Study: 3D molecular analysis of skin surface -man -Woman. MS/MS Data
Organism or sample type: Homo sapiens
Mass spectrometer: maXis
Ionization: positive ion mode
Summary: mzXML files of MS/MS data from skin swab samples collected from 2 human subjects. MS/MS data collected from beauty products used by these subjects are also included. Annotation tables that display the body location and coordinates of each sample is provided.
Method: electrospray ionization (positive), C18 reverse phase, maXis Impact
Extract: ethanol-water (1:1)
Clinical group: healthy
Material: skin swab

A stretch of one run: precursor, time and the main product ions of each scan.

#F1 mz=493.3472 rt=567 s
**HIGH (over 30%)** 493.349
**MID (10 to 30%)** 123.084; 127.112; 157.186; 217.863; 226.940; 259.049; 326.835; 327.245; 329.087; 347.377; 349.248; 350.247; 362.730; 382.293; 423.164; 450.719; 455.367; 458.321; 458.519; 459.325; 471.801; 471.835; 475.396; 487.782; 491.380
**LOW (up to 10%)** 351.749; 399.293; 469.357; 485.683; 486.552; 488.904

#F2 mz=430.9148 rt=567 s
**HIGH (over 30%)** 226.950
**MID (10 to 30%)** 158.963; 159.966; 200.810; 235.123; 248.840; 294.938; 313.290; 331.149; 362.237; 365.126
**LOW (up to 10%)** 159.006; 198.165; 237.236; 359.866; 362.938; 428.372; 429.295

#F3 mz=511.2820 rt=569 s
**HIGH (over 30%)** 142.939; 511.282
**MID (10 to 30%)** 85.993; 133.000; 143.943; 144.943; 155.065; 162.952; 191.192; 227.963; 308.898; 311.190; 319.948; 371.811; 411.309; 441.299; 493.371; 495.731; 508.602; 509.335
**LOW (up to 10%)** 306.901; 322.305; 388.003; 473.682; 490.471; 502.668

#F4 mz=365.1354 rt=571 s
**HIGH (over 30%)** 365.134
**MID (10 to 30%)** 226.948
**LOW (up to 10%)** 148.986; 149.023; 158.968; 194.920; 212.030; 227.963; 243.099; 244.093; 247.091; 271.161; 274.083; 278.231; 290.721; 294.941; 321.206; 346.861; 352.335; 358.711; 362.112; 363.313

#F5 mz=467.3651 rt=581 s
**HIGH (over 30%)** 160.087; 226.949; 297.219; 313.248; 362.919; 365.278; 388.172; 427.248; 455.970; 462.774; 463.965; 465.179; 465.252; 465.362; 465.424
**MID (10 to 30%)** 354.127; 465.664

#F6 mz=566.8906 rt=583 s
**HIGH (over 30%)** 226.950; 362.928; 430.914
**MID (10 to 30%)** 106.003; 149.098; 214.857; 228.950; 249.148; 278.275; 294.942; 299.347; 368.351; 431.914; 432.849; 497.692; 498.903; 500.912; 500.988; 505.341; 507.352; 518.386; 532.851; 547.526; 563.884; 563.940; 564.347; 564.380; 564.664; 565.203; 565.364

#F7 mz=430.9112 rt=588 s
**HIGH (over 30%)** 226.952
**MID (10 to 30%)** 158.966; 213.032; 294.943; 362.918; 428.464
**LOW (up to 10%)** 164.068; 228.060; 296.959; 312.292; 362.246; 363.103; 363.224; 363.338; 363.414; 363.926; 365.097; 428.250; 429.247; 429.321; 429.366

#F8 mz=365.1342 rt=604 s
**HIGH (over 30%)** 365.134
**MID (10 to 30%)** 123.082; 133.881; 143.006; 158.983; 192.883; 202.260; 230.906; 243.103
**LOW (up to 10%)** 322.374

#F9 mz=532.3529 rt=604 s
**HIGH (over 30%)** 199.119; 505.789; 529.874; 532.354
**MID (10 to 30%)** 304.903; 432.361; 455.835; 488.826; 490.195; 492.794; 493.214; 508.792; 509.659; 510.324; 511.026; 521.877; 528.944; 529.828; 529.938; 530.359; 530.405
**LOW (up to 10%)** 453.335; 492.829

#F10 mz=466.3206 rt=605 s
**HIGH (over 30%)** 163.153; 216.930; 225.061; 235.242; 249.799; 255.150; 267.231; 296.873; 330.139; 338.099; 340.225; 352.934; 353.274; 369.666; 389.020; 394.049; 399.377; 407.171; 421.296; 423.099; 423.349; 432.357; 444.744; 445.378; 458.290; 459.838; 462.154; 463.288; 463.652; 463.965

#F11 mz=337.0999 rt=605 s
**HIGH (over 30%)** 139.073; 149.021; 169.017; 184.945; 211.058; 229.797; 312.801; 316.947
**MID (10 to 30%)** 172.939
